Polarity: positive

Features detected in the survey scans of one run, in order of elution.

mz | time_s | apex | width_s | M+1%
139.989 | 489 | 1.9e1 | 11 | -
130.011 | 490 | 1.0e1 | 7 | -
110.518 | 490 | 6.1e0 | 4 | -
103.954 | 490 | 3.0e0 | 7 | -
141.962 | 490 | 4.3e1 | 9 | 17
146.970 | 491 | 3.0e0 | 4 | -
113.059 | 492 | 3.0e0 | 4 | -
111.518 | 492 | 1.6e1 | 4 | -
159.963 | 492 | 1.3e1 | 4 | -
110.019 | 493 | 1.9e1 | 5 | -
112.524 | 493 | 3.0e0 | 2 | -
171.999 | 494 | 1.4e1 | 2 | -
165.987 | 494 | 8.4e0 | 4 | -
145.936 | 494 | 1.4e1 | 6 | -
258.886 | 494 | 1.1e1 | 4 | -
321.923 | 494 | 3.0e0 | 3 | -
147.976 | 495 | 5.1e0 | 7 | -
127.966 | 495 | 4.1e0 | 4 | -
101.505 | 495 | 4.5e0 | 4 | -
141.963 | 496 | 4.3e1 | 4 | -
139.991 | 496 | 2.0e1 | 6 | -
117.965 | 496 | 5.3e0 | 3 | -
102.510 | 496 | 3.0e0 | 4 | -
228.198 | 498 | 3.7e1 | 6 | -
158.006 | 498 | 2.0e1 | 10 | -
303.879 | 498 | 9.1e0 | 6 | -
101.073 | 498 | 6.1e0 | 3 | -
100.012 | 499 | 4.0e0 | 5 | -
140.997 | 500 | 1.2e1 | 7 | -
111.521 | 501 | 1.5e1 | 9 | -
110.519 | 501 | 5.1e0 | 8 | -
147.972 | 501 | 8.1e0 | 3 | -
113.014 | 502 | 9.0e0 | 4 | -
102.010 | 502 | 7.1e0 | 4 | -
199.983 | 502 | 1.1e1 | 6 | -
140.963 | 502 | 8.3e0 | 2 | -
112.959 | 503 | 1.8e1 | 7 | -
159.968 | 503 | 1.5e1 | 2 | -
129.954 | 503 | 3.0e0 | 5 | -
102.511 | 503 | 3.0e0 | 4 | -
